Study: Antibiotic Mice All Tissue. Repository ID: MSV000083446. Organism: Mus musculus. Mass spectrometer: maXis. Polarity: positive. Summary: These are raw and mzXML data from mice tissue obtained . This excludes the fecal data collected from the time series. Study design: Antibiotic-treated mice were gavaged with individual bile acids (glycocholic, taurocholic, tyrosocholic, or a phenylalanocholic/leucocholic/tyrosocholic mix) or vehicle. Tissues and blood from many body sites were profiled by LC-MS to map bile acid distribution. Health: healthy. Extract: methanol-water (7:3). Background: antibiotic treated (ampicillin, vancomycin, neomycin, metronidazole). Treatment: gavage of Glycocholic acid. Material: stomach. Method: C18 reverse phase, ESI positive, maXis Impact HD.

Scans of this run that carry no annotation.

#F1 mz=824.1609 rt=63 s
132.1024 (10), 157.1303 (3), 185.1252 (2), 203.1377 (38), 204.1416 (4), 621.9447 (4), 622.0303 (100), 622.9357 (2), 623.0362 (15), 624.0226 (3)

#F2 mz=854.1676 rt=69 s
132.1028 (8), 187.1432 (13), 197.1331 (3), 215.1408 (13), 229.1567 (7), 233.1487 (100), 234.1530 (10), 242.1238 (3), 354.9164 (3), 603.9008 (3), 622.0325 (24), 623.0357 (7), 624.0214 (2), 642.2311 (2)

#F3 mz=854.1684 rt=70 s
132.1001 (6), 187.1459 (12), 205.1579 (3), 215.1389 (12), 229.1531 (4), 230.1561 (2), 233.1473 (100), 234.1510 (12), 235.1553 (3), 270.1196 (3), 622.0294 (19), 623.0252 (4)

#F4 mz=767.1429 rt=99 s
130.0527 (5), 146.1184 (14), 157.0924 (6), 537.5917 (5), 622.0266 (100), 623.0379 (25), 644.0130 (5), 701.8600 (6)

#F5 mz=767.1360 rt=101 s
146.1162 (15), 228.9803 (4), 363.0745 (4), 621.9026 (6), 621.9504 (12), 622.0301 (100), 622.9942 (6), 623.0478 (14), 624.0295 (6)

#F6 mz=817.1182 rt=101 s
119.0423 (5), 136.0746 (36), 179.0680 (18), 180.0750 (7), 196.0948 (54), 496.0829 (6), 512.1006 (5), 622.0361 (100), 623.0268 (12)

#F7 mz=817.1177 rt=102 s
136.0742 (21), 137.0592 (8), 138.0621 (5), 179.0714 (28), 180.0692 (5), 196.0961 (59), 197.1008 (10), 198.1067 (5), 474.1298 (4), 489.5081 (6), 622.0299 (100), 622.9976 (5), 623.0445 (12), 694.1759 (4)

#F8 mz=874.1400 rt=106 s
166.0855 (36), 167.0838 (5), 207.1110 (20), 235.1112 (7), 253.0666 (8), 253.1192 (100), 254.1145 (16), 622.0295 (69), 623.0294 (6)

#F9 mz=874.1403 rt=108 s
120.0772 (4), 136.0745 (5), 166.0853 (27), 207.1100 (12), 235.1074 (8), 253.1176 (100), 254.1238 (8), 621.9448 (5), 622.0239 (62), 622.9712 (5), 623.0304 (4), 624.0191 (5)

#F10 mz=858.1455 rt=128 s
164.0787 (4), 166.0855 (30), 167.0865 (8), 191.1156 (8), 234.1462 (4), 235.1130 (7), 237.1225 (42), 250.1224 (4), 275.9636 (4), 622.0266 (100), 623.0513 (11)

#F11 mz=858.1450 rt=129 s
132.9874 (4), 165.0816 (6), 166.0864 (31), 175.0881 (3), 191.1153 (8), 237.1210 (77), 238.1250 (10), 239.0853 (5), 448.0273 (4), 622.0309 (100), 623.0318 (19), 700.6657 (4), 738.1525 (4)

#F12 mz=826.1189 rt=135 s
188.0696 (56), 189.0748 (7), 205.0953 (26), 206.1004 (2), 622.0280 (100), 623.0326 (16), 624.0213 (2)

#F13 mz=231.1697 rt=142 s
73.0852 (6), 84.0568 (6), 93.0459 (17), 94.0532 (7), 110.0699 (100), 111.0758 (19), 114.1028 (6), 116.0695 (16), 117.0774 (6), 130.0667 (14), 140.9997 (5), 142.0215 (5), 169.0812 (5), 188.0423 (6)

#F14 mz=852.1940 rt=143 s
86.0944 (7), 116.0699 (11), 132.1006 (4), 185.1606 (3), 229.1534 (37), 230.1578 (6), 231.1701 (100), 232.1691 (9), 621.9344 (2), 622.0276 (39), 623.0460 (7), 624.0394 (2)

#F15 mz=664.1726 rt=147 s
101.0683 (9), 156.0737 (7), 159.0570 (14), 177.0309 (23), 184.1061 (8), 191.0350 (7), 229.1457 (11), 231.0461 (8), 254.0672 (11), 259.1100 (16), 261.1035 (8), 287.1388 (7), 293.0974 (33), 294.0982 (13), 335.0841 (9), 357.0906 (8), 359.1017 (14), 437.1538 (100), 438.1549 (17), 439.1548 (14), 464.1213 (7), 491.1540 (16), 492.1553 (8), 535.1293 (8), 566.1928 (65), 567.1987 (31), 568.1841 (18), 622.0284 (29)

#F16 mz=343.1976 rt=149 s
84.0455 (13), 84.0796 (24), 86.0983 (9), 96.0620 (5), 98.9836 (6), 102.0577 (7), 110.0721 (27), 112.0882 (11), 120.0822 (13), 125.0685 (9), 127.0782 (8), 129.0973 (22), 130.0838 (17), 136.0615 (100), 156.0775 (8), 158.0906 (11), 182.1309 (6), 183.1133 (9), 184.0962 (11), 189.1217 (6), 191.1337 (5), 193.1312 (8), 222.1203 (6), 227.1201 (5), 239.1390 (6), 267.1432 (7), 294.0745 (5), 313.2032 (8)

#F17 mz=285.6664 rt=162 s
84.0386 (5), 110.0673 (12), 120.0854 (5), 128.0701 (4), 129.1025 (6), 130.0506 (12), 136.0407 (21), 136.0764 (6), 142.1237 (4), 143.0797 (4), 144.0914 (4), 155.0930 (4), 169.1329 (100), 170.1371 (8), 173.0910 (4), 175.1173 (6), 179.0931 (4), 181.0520 (5), 183.1169 (5), 185.0614 (5), 185.1648 (9), 197.1273 (74), 198.1259 (8), 200.1436 (5), 214.1517 (4), 227.0726 (4), 228.1312 (6), 253.0934 (4)

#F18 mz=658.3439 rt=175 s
129.1008 (14), 133.0601 (11), 197.1310 (12), 201.1264 (11), 217.1143 (13), 242.1483 (10), 258.1432 (68), 259.1218 (13), 268.1628 (19), 286.1757 (100), 287.1770 (21), 303.2109 (14), 345.1840 (10), 355.1638 (17), 355.1991 (17), 372.1884 (19), 373.1723 (16), 373.2096 (25), 374.2029 (18), 382.2041 (23), 384.1851 (18), 400.2186 (27), 480.2281 (10), 539.3292 (10), 551.2754 (11), 569.2816 (12), 640.3278 (15), 658.3421 (69)

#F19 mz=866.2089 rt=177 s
86.0944 (10), 101.0778 (3), 110.0713 (4), 132.0985 (5), 143.1199 (3), 145.0483 (5), 146.1162 (4), 187.0596 (3), 187.1429 (4), 189.0828 (3), 199.1729 (4), 229.7979 (4), 245.1865 (100), 246.1455 (4), 246.1891 (24), 247.1685 (9), 297.1486 (4), 337.1901 (4), 348.0670 (5), 366.1461 (4), 368.1751 (4), 370.2117 (3), 372.1563 (4), 408.1980 (4), 439.0919 (5), 489.2628 (3), 622.0366 (24), 711.8769 (3)

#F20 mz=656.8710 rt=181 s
129.1048 (13), 130.0473 (16), 147.0779 (65), 211.1073 (20), 223.0699 (13), 228.1340 (73), 229.1433 (17), 241.0775 (17), 242.1534 (32), 257.1233 (51), 258.1088 (43), 258.1432 (13), 275.1347 (63), 283.1385 (18), 329.1754 (20), 354.1782 (31), 371.1931 (15), 388.2203 (25), 401.2409 (100), 402.2398 (24), 424.2578 (16), 425.2170 (36), 434.1589 (20), 515.2788 (29), 516.2784 (25), 526.2567 (33), 640.3331 (21), 656.8726 (22)

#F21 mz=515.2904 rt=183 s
110.0694 (14), 120.0825 (10), 129.1022 (20), 147.0769 (12), 148.0607 (37), 169.1326 (14), 171.1480 (100), 183.1464 (9), 197.1286 (20), 199.1419 (48), 200.1494 (8), 201.1214 (10), 215.1398 (7), 247.1306 (47), 256.1684 (9), 264.1486 (8), 279.1623 (11), 292.1372 (21), 293.1648 (20), 330.1667 (7), 342.7005 (8), 361.1970 (15), 362.2008 (7), 389.1906 (58), 390.1925 (16), 416.2228 (27), 443.2497 (20), 460.2639 (11)

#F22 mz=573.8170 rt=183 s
110.0723 (26), 120.0768 (8), 129.1004 (9), 136.0757 (9), 141.1032 (8), 143.0814 (10), 147.0788 (8), 156.0746 (12), 183.1522 (12), 187.1438 (10), 201.1238 (30), 202.1285 (11), 215.1390 (100), 216.1430 (9), 227.1016 (8), 231.0936 (10), 238.1145 (8), 242.1493 (7), 257.1366 (7), 308.1491 (8), 314.1818 (9), 315.1665 (8), 316.1601 (9), 325.1834 (9), 350.1664 (14), 361.1724 (7), 571.3056 (8), 573.8227 (10)

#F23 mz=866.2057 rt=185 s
86.0980 (12), 132.1033 (4), 145.0484 (5), 199.1787 (10), 204.0831 (5), 216.0962 (4), 226.1197 (4), 242.1136 (3), 243.1674 (8), 245.1560 (5), 245.1876 (100), 246.1420 (4), 246.1890 (8), 247.1550 (5), 247.1893 (5), 287.1816 (3), 332.2177 (3), 372.1895 (4), 421.0924 (3), 446.1558 (3), 465.2433 (3), 501.3162 (4), 506.3187 (4), 622.0291 (42), 623.0353 (6), 623.3224 (3), 670.8878 (4), 696.6680 (4)

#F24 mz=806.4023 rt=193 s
169.1040 (12), 202.0813 (9), 216.0958 (6), 228.1383 (12), 229.1099 (5), 256.1259 (7), 256.1712 (7), 315.1674 (12), 344.1541 (8), 350.1681 (100), 351.1692 (20), 352.1721 (11), 370.1979 (7), 386.1924 (7), 413.2321 (7), 414.1955 (5), 429.2527 (8), 437.1976 (17), 438.2063 (11), 439.2332 (11), 440.2094 (8), 457.2386 (29), 458.2538 (6), 551.2574 (9), 554.2961 (7), 625.3331 (7), 789.3619 (6), 806.4003 (25)

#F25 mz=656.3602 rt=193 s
84.0456 (7), 86.0949 (11), 110.0715 (11), 129.0664 (19), 129.1008 (19), 147.0752 (13), 171.1486 (30), 183.1487 (100), 184.1516 (16), 187.1060 (7), 189.1209 (16), 199.1437 (14), 211.1434 (98), 212.1455 (12), 240.0982 (30), 241.0819 (13), 257.1133 (7), 258.1066 (57), 259.1122 (8), 310.1583 (7), 324.2271 (15), 337.1472 (12), 343.2028 (13), 355.1636 (6), 399.2587 (38), 400.2513 (10), 450.2455 (9), 458.2250 (6)

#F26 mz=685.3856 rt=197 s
86.0984 (12), 120.0798 (18), 129.1017 (28), 136.0744 (14), 147.0736 (13), 159.0944 (14), 183.1498 (15), 185.1261 (26), 189.0892 (13), 197.1265 (17), 201.1194 (12), 202.0798 (13), 207.1142 (14), 211.1457 (31), 212.1021 (20), 245.1145 (12), 246.1441 (15), 272.1201 (14), 284.1380 (13), 300.1938 (100), 301.1962 (16), 310.2097 (13), 313.1482 (14), 412.2299 (14), 440.2213 (13), 483.2629 (12), 579.3217 (13), 685.3900 (24)

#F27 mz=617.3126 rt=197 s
86.0938 (21), 101.0715 (28), 110.0714 (19), 129.0975 (20), 136.0739 (27), 159.1108 (28), 169.0947 (22), 185.1244 (20), 187.1087 (38), 212.0982 (18), 213.0800 (21), 214.1216 (18), 215.0977 (18), 216.0978 (19), 216.1205 (18), 217.1240 (18), 223.1080 (29), 227.1696 (18), 229.1301 (25), 229.1529 (26), 245.1157 (25), 301.1301 (18), 360.1944 (100), 361.1946 (35), 368.1818 (19), 599.2728 (20), 614.3558 (35), 615.3405 (21)

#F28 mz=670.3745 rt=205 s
129.1013 (4), 183.1488 (10), 189.1239 (4), 211.1428 (24), 212.1472 (3), 240.0971 (6), 254.1123 (9), 257.1256 (4), 272.1246 (27), 273.1307 (4), 324.2267 (11), 369.1739 (5), 399.2586 (100), 400.2617 (27), 401.2686 (5), 413.2801 (3), 450.2329 (5), 464.2515 (6), 465.2577 (4), 467.2669 (3), 482.2626 (20), 483.2633 (8), 563.3158 (5), 577.3466 (3), 595.3418 (20), 596.3476 (6), 652.3673 (4), 670.3792 (39)

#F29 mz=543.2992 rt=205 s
86.0956 (5), 110.0685 (4), 120.0793 (12), 129.1030 (9), 136.0747 (6), 173.0944 (4), 185.0934 (5), 185.1625 (5), 187.1426 (5), 199.1797 (5), 200.1340 (4), 202.0817 (33), 203.1408 (4), 208.1081 (5), 229.1543 (100), 230.1577 (11), 242.1536 (4), 244.1298 (6), 265.1528 (5), 269.1593 (4), 293.1483 (6), 295.1471 (4), 295.1673 (4), 313.1741 (4), 315.1654 (5), 341.2159 (4), 458.2268 (10), 523.3270 (6)

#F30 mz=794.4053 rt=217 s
136.0727 (3), 185.1253 (9), 187.1418 (10), 188.1453 (4), 211.1474 (3), 213.1528 (5), 215.1384 (8), 226.1207 (5), 229.1516 (6), 282.1847 (3), 300.1926 (14), 301.1917 (4), 353.2149 (4), 354.2179 (4), 362.2083 (7), 371.2196 (4), 539.2474 (100), 540.2505 (37), 613.3254 (5), 614.3249 (3), 633.2645 (4), 652.3328 (5), 790.8583 (5), 791.3669 (8), 791.8673 (3), 792.3708 (4), 792.4325 (5), 794.4034 (39)

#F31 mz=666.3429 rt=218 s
136.0759 (19), 159.0807 (17), 169.0924 (13), 173.1277 (13), 175.0913 (14), 175.1153 (19), 183.1500 (16), 185.1655 (25), 201.1216 (16), 203.0846 (49), 213.1591 (40), 226.0844 (21), 227.1013 (17), 244.0891 (25), 332.1231 (38), 347.0974 (17), 401.1479 (14), 407.1930 (42), 418.1677 (20), 435.2347 (100), 436.2384 (38), 446.1685 (76), 543.2197 (14), 563.2892 (74), 564.2883 (14), 622.0294 (15), 664.3698 (19), 666.3394 (28)

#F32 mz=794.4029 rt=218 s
129.1039 (3), 147.0756 (4), 157.1312 (4), 185.1239 (5), 186.0729 (4), 187.1430 (5), 201.1206 (5), 204.0882 (4), 211.1414 (5), 212.1439 (4), 215.1105 (4), 215.1413 (4), 216.1439 (4), 300.1863 (6), 353.2173 (5), 358.1744 (4), 483.2369 (4), 500.2661 (3), 539.1599 (4), 539.2454 (100), 540.2557 (27), 541.2634 (3), 554.3047 (3), 613.3329 (4), 622.7829 (3), 791.3651 (5), 792.4466 (4), 794.4073 (22)

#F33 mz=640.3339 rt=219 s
86.0958 (18), 120.0821 (24), 129.0999 (39), 136.0745 (63), 141.1042 (14), 142.1267 (16), 147.0469 (12), 169.0945 (12), 171.1487 (11), 185.1230 (11), 185.1637 (100), 186.1671 (13), 201.1164 (19), 211.1451 (18), 212.1049 (11), 213.1208 (39), 213.1562 (22), 215.1344 (24), 228.1342 (14), 236.0885 (14), 243.1353 (15), 245.1154 (17), 253.1130 (31), 260.0869 (22), 296.1272 (11), 331.1250 (14), 401.2149 (15), 604.2598 (11)

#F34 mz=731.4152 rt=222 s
110.0722 (7), 129.1037 (12), 136.0766 (9), 147.0790 (10), 155.0845 (6), 183.1531 (7), 217.1349 (14), 226.1209 (23), 227.1774 (11), 243.1176 (5), 244.0969 (14), 245.1301 (24), 257.1237 (5), 261.1223 (47), 262.1232 (9), 324.2347 (10), 354.1795 (11), 359.1755 (37), 360.1742 (12), 377.1898 (5), 391.1547 (5), 408.2016 (7), 488.2197 (17), 505.2467 (100), 506.2531 (26), 507.2570 (7), 618.3352 (5), 731.4243 (6)

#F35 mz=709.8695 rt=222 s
120.0837 (8), 136.0801 (8), 159.1140 (26), 183.1519 (10), 185.1651 (10), 187.1100 (19), 211.1458 (18), 213.1226 (10), 215.1423 (8), 226.1211 (13), 233.0621 (8), 242.1490 (10), 290.1195 (8), 300.1957 (100), 301.2010 (16), 347.1103 (11), 347.1440 (41), 414.2394 (32), 415.2440 (8), 419.1618 (10), 435.2405 (39), 436.2389 (10), 494.2177 (14), 533.2068 (15), 561.8352 (9), 563.3009 (24), 708.3417 (20), 709.8683 (19)

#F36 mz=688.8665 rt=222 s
86.0980 (14), 120.0820 (14), 136.0752 (12), 147.0755 (15), 169.1375 (14), 173.1288 (15), 182.0835 (13), 183.1539 (15), 199.1112 (16), 201.1254 (17), 211.1487 (26), 213.1285 (15), 215.1016 (14), 273.1251 (14), 282.1927 (12), 283.1349 (15), 380.1865 (100), 381.1937 (28), 413.2817 (26), 451.2261 (22), 537.2776 (14), 554.3035 (21), 555.3112 (24), 622.2872 (43), 638.3580 (14), 656.3837 (16), 685.4098 (22), 686.3915 (19)

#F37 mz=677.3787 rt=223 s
84.0815 (3), 86.0964 (6), 120.0858 (3), 136.0766 (5), 147.0776 (5), 156.0794 (3), 157.0953 (3), 159.1153 (6), 169.1033 (4), 173.1307 (4), 183.1512 (5), 185.0970 (3), 187.1117 (5), 199.1087 (3), 207.1155 (4), 216.1030 (3), 221.1319 (3), 229.1571 (100), 230.1602 (13), 242.1523 (11), 247.1344 (4), 263.1437 (3), 315.1555 (4), 343.2027 (27), 344.2031 (5), 448.2354 (3), 561.8323 (7), 562.3306 (3)

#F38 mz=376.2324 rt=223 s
84.0470 (3), 84.0827 (2), 86.0987 (20), 93.0478 (4), 98.0627 (12), 103.0567 (3), 110.0734 (5), 120.0821 (41), 121.0853 (7), 129.1033 (5), 136.0763 (2), 148.0787 (4), 149.0594 (3), 156.0741 (3), 165.1444 (2), 166.0620 (3), 166.0902 (17), 167.0963 (2), 167.1641 (2), 169.1301 (3), 183.1517 (6), 195.1299 (2), 201.1255 (2), 201.1475 (2), 211.1480 (2), 217.1395 (11), 263.1453 (100), 264.1483 (15)

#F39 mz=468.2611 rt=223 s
110.0754 (6), 120.0838 (4), 129.1044 (12), 145.0322 (15), 146.0385 (5), 147.0472 (43), 148.0524 (4), 171.1540 (3), 177.0583 (100), 178.0641 (8), 203.1207 (3), 204.1061 (22), 205.1097 (4), 221.1331 (4), 227.1074 (3), 233.1329 (5), 234.1178 (34), 235.1208 (4), 248.1251 (3), 251.1418 (4), 275.1784 (8), 292.2064 (14), 293.2130 (3), 305.1942 (5), 322.2177 (12), 323.2242 (3), 325.1844 (4), 468.2620 (3)

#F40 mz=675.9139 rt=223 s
110.0725 (4), 136.0775 (15), 147.0800 (6), 147.1157 (4), 156.0798 (5), 159.0969 (4), 183.1563 (6), 187.1122 (4), 199.1081 (4), 201.1303 (4), 204.1143 (5), 207.1170 (9), 227.1352 (4), 229.1215 (6), 229.1600 (100), 230.1643 (13), 235.1118 (9), 242.1569 (3), 298.1225 (4), 315.1519 (18), 325.1938 (3), 326.1773 (6), 343.2065 (17), 344.1940 (3), 344.2184 (5), 428.2450 (4), 561.8341 (5), 675.9158 (7)

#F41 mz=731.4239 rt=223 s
110.0733 (6), 120.0814 (8), 129.1068 (8), 147.0766 (6), 199.1837 (15), 202.0919 (6), 211.1480 (7), 213.1275 (6), 217.1387 (25), 226.1207 (7), 227.1817 (9), 244.0960 (21), 244.1348 (5), 245.1352 (25), 261.1251 (74), 262.1259 (17), 263.1494 (5), 354.1824 (7), 359.1856 (24), 360.1757 (17), 377.1944 (8), 408.1992 (7), 460.2300 (6), 488.2242 (12), 489.2269 (6), 505.2534 (100), 506.2590 (30), 507.2607 (6)

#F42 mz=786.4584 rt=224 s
116.0749 (13), 126.0559 (16), 129.1038 (25), 136.0798 (12), 183.1530 (33), 203.1052 (14), 204.1077 (12), 211.1504 (50), 212.1048 (11), 226.1239 (16), 233.1304 (11), 244.1305 (16), 257.1283 (21), 261.1285 (35), 277.1608 (16), 308.2133 (11), 316.2039 (14), 358.1858 (17), 374.2068 (13), 443.2794 (37), 471.2735 (50), 472.2734 (33), 556.3735 (17), 584.3575 (100), 585.3605 (33), 673.3722 (38), 674.3754 (13), 786.4559 (62)

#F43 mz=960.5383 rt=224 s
120.0823 (14), 197.1299 (8), 212.1029 (8), 227.1764 (7), 229.1618 (11), 239.1233 (10), 242.1568 (14), 244.1306 (9), 257.1339 (28), 300.2065 (8), 338.2138 (8), 350.1718 (11), 351.1818 (9), 353.1893 (13), 370.2177 (36), 371.2189 (12), 385.1909 (9), 463.2696 (20), 480.2636 (8), 498.2739 (19), 499.2815 (7), 583.3752 (10), 593.3744 (9), 594.3477 (15), 611.3710 (100), 612.3683 (32), 855.4826 (9), 960.5408 (40)

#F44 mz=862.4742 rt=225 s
101.0718 (7), 169.0989 (6), 183.1514 (10), 185.0908 (6), 211.1410 (12), 212.1471 (7), 213.1327 (6), 226.1221 (14), 243.1380 (9), 267.1389 (9), 270.1465 (16), 313.2250 (7), 315.1761 (7), 327.1755 (8), 329.1718 (8), 354.1894 (6), 357.1792 (8), 417.2143 (14), 429.2517 (8), 435.2287 (100), 436.2288 (11), 522.2596 (33), 523.2695 (13), 584.3624 (7), 596.3511 (16), 697.3934 (9), 858.4823 (9), 862.4808 (58)

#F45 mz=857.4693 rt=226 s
129.1006 (10), 169.1287 (13), 183.1427 (24), 187.1048 (18), 190.0498 (10), 204.0833 (9), 211.1421 (43), 229.1545 (10), 233.1288 (12), 261.1234 (9), 360.1846 (12), 435.2175 (15), 443.2209 (10), 443.2675 (19), 461.2365 (15), 471.2465 (33), 472.2590 (13), 540.2819 (9), 558.2902 (14), 584.3337 (41), 585.3444 (16), 647.3304 (13), 653.3656 (19), 671.3712 (52), 672.3840 (10), 744.3853 (24), 745.3872 (9), 857.4731 (100)

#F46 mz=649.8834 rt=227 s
101.0759 (11), 110.0696 (12), 129.1072 (14), 136.0768 (11), 169.0981 (13), 173.1257 (63), 174.1287 (11), 183.1155 (22), 183.1498 (10), 185.1679 (12), 201.1221 (100), 202.1203 (13), 213.1604 (15), 214.1177 (22), 226.1582 (9), 243.1111 (15), 263.1385 (22), 282.1811 (43), 300.1835 (10), 357.2470 (53), 376.1521 (14), 414.2309 (11), 444.2774 (46), 445.2739 (20), 498.2488 (9), 542.2927 (12), 648.3583 (10), 649.8743 (23)

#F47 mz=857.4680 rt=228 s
147.0756 (6), 169.1266 (7), 199.1086 (8), 213.1222 (12), 215.1423 (13), 217.1102 (8), 229.1439 (7), 235.1056 (8), 262.1532 (7), 265.1909 (7), 305.1360 (9), 328.1194 (12), 330.1537 (7), 347.1196 (7), 352.0872 (9), 392.1929 (7), 394.1811 (8), 470.2748 (10), 472.2033 (7), 523.2471 (8), 599.8076 (7), 672.3635 (9), 679.3138 (7), 817.9417 (7), 842.3987 (11), 853.7341 (7), 854.4479 (9), 857.4665 (100)

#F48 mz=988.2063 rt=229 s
147.0759 (40), 150.0571 (6), 204.0933 (7), 205.0936 (5), 214.1255 (5), 246.1443 (26), 258.1070 (6), 262.0986 (5), 310.2128 (23), 348.0738 (6), 350.6833 (7), 374.2375 (6), 441.2081 (5), 456.2777 (100), 457.2798 (19), 458.2979 (11), 483.2890 (11), 504.2766 (6), 505.2375 (55), 506.2473 (16), 551.3590 (13), 618.3236 (6), 835.4551 (6), 970.4826 (6), 970.5286 (7), 986.0844 (5), 986.5009 (7), 988.2078 (10)

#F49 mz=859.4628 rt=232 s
116.0724 (5), 147.0740 (6), 175.1184 (4), 213.1225 (5), 217.1222 (6), 226.1174 (4), 242.1442 (14), 244.0909 (9), 245.1294 (8), 261.1208 (20), 262.1149 (5), 355.2278 (15), 359.1700 (19), 360.1531 (4), 460.2360 (5), 488.2188 (11), 489.2110 (4), 505.2358 (100), 506.2386 (32), 507.2459 (4), 582.3362 (4), 618.3250 (11), 619.3165 (4), 733.3314 (4), 841.4626 (7), 842.4334 (6), 857.4584 (4), 859.4672 (22)

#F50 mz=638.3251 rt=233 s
120.0816 (16), 147.0768 (12), 159.0885 (11), 183.1490 (54), 184.1554 (14), 185.1258 (10), 185.1624 (10), 186.0875 (10), 187.1032 (11), 187.1421 (16), 203.1362 (12), 211.1445 (41), 212.1453 (10), 215.1392 (30), 226.1213 (14), 245.1232 (9), 279.1703 (10), 300.1892 (100), 301.1940 (18), 329.1342 (9), 331.0836 (15), 362.1971 (18), 371.2323 (20), 377.1807 (22), 497.7686 (8), 537.2640 (11), 586.3105 (8), 615.2492 (24)

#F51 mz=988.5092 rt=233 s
147.0783 (4), 211.1467 (5), 213.1261 (3), 229.1523 (5), 261.1248 (7), 310.2151 (3), 353.1847 (7), 354.1813 (5), 359.1703 (10), 371.1924 (11), 372.1965 (5), 374.1875 (4), 456.2871 (4), 460.2365 (3), 470.2509 (5), 484.2599 (4), 484.2879 (7), 485.2771 (4), 488.2201 (5), 505.2393 (100), 506.2457 (22), 507.2673 (6), 618.3172 (7), 731.4080 (4), 789.4041 (4), 985.9979 (4), 986.4698 (5), 988.4980 (18)
